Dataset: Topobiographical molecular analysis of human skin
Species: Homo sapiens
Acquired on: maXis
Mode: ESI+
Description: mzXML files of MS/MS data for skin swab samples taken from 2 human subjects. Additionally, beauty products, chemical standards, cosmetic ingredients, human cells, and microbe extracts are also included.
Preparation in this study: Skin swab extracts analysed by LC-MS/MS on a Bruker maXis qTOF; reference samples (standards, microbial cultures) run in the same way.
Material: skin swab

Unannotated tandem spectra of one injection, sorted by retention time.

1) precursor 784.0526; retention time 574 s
616.5059 7
646.0282 7
698.4874 100
698.9885 98
699.4838 56
699.9875 18
700.4862 14
709.9764 8
715.4861 10
781.6078 27

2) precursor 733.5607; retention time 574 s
115.1099 7
255.2384 5
330.2565 5
698.4851 85
698.9863 100
699.1752 6
699.4863 29
699.9920 14
730.5219 6
731.5482 6

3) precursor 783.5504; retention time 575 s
227.2010 9
698.4898 100
698.9887 77
699.4856 23
699.9891 13
706.4709 7
706.9702 8
780.0990 8
780.5891 15
781.6171 22

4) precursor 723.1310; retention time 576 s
173.1526 93
269.7168 60
283.2667 60
685.5502 62
698.4904 100
714.0399 61
714.5454 83
720.5524 69
720.6376 89
721.3212 64

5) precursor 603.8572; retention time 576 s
117.0900 41
173.1527 74
233.1722 42
598.4555 74
598.7918 59
599.7836 56
600.1070 100
600.4422 44
600.7985 53
601.4255 57

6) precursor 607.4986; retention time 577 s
173.1536 17
262.2539 34
590.5529 32
597.9636 15
599.7740 15
600.0996 21
604.4586 19
604.8041 22
605.4467 91
605.7834 100

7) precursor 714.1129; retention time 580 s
117.0937 64
173.1537 100
231.1947 62
233.1728 47
243.1744 40
269.7180 50
298.7398 54
327.7661 60
377.1964 55
710.5309 71

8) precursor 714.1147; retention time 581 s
115.1113 30
117.0899 28
173.1535 100
231.1938 77
232.1963 24
233.1730 30
269.7176 47
298.7411 53
327.7607 69
712.0224 27

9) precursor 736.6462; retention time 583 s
115.1134 21
117.0915 13
173.1532 20
231.1949 14
699.0061 12
733.0138 81
733.5220 100
734.0175 62
734.5233 38
735.0181 16

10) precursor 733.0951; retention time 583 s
115.1111 44
117.0922 36
173.1538 67
174.1576 14
698.4847 15
724.4962 16
729.0136 100
729.5132 71
730.0104 32
730.5244 14

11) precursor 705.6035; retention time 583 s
115.1117 8
117.0923 6
173.1533 13
175.1314 6
231.1954 17
365.1370 100
366.1389 28
465.3431 5
702.5253 6
703.9822 6

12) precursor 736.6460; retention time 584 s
115.1113 15
117.0896 17
173.1541 28
231.1942 17
728.0677 12
733.0145 82
733.5162 100
734.0173 68
734.5185 53
735.0223 23

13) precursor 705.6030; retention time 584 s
115.1127 8
117.0913 9
173.1533 25
175.1310 8
231.1946 9
233.1752 9
289.2364 10
365.1354 100
366.1412 29
407.3111 7

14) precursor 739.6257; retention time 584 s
115.1117 13
173.1538 7
735.4937 11
735.9976 25
736.4976 17
736.5654 100
736.9973 13
737.0691 90
737.5697 58
738.0696 21

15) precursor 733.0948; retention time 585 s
115.1111 31
117.0899 19
173.1529 59
231.1940 37
724.5065 21
728.5090 16
729.0116 81
729.5132 100
730.0140 63
730.5320 23

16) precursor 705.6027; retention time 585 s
115.1102 7
173.1523 23
175.1325 8
227.1998 7
231.1930 14
233.1727 8
291.2156 7
349.2534 7
365.1349 100
366.1395 21

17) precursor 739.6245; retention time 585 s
115.1126 8
117.0888 10
173.1540 11
736.0006 18
736.4938 26
736.5688 100
736.9977 9
737.0702 80
737.5678 46
738.0704 22

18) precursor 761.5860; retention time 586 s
115.0729 9
184.0730 12
226.9675 9
727.5068 100
727.7072 8
728.0046 97
728.5098 46
729.0001 31
729.5156 13
758.5760 17

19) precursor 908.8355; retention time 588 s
251.1653 6
283.2621 100
284.2646 22
285.2586 6
365.1351 7
727.4970 9
728.0143 9
728.4925 8
729.0100 6
769.9941 7

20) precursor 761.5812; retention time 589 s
115.1100 7
184.0838 8
185.0806 8
727.5067 100
728.0048 80
728.5139 82
729.0132 22
758.5679 12
759.2329 9
761.5704 13

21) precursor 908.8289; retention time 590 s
283.2621 100
284.2617 23
285.2701 6
327.2858 6
371.3193 6
422.8760 5
489.7606 5
906.7733 5
907.1476 6
907.1642 6

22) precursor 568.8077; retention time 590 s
173.1514 15
226.9540 24
231.1936 16
289.2381 17
301.7335 16
561.0712 39
561.4115 21
561.7384 16
566.7562 18
567.0885 100

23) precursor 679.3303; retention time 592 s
117.0889 4
173.1548 3
226.9527 5
233.1800 4
337.1041 56
338.1078 11
339.1107 4
365.1354 100
366.1404 25
677.5830 3

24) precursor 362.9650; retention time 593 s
105.0326 55
106.0407 11
145.9528 10
163.0753 100
164.0785 30
165.0873 11
226.9470 13
243.0972 14
336.9019 12
360.3627 11

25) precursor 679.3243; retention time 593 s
226.9536 3
337.1046 57
338.1058 11
365.1356 100
366.1379 26
676.6274 4

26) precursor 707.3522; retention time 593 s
117.0907 21
173.1159 6
173.1518 28
174.1564 9
175.1342 30
231.1954 7
233.1729 21
291.2084 7
365.1354 100
366.1416 25

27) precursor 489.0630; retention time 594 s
191.0607 45
202.1018 54
203.1114 100
232.1313 72
307.1447 95
329.1610 47
347.1762 48
387.2129 59
405.2163 55
483.3225 53

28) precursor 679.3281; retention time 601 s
105.0344 6
314.0497 4
337.1034 60
338.1057 7
339.1083 5
365.1322 100
366.1355 21
367.1394 5
589.8635 4
621.8808 5
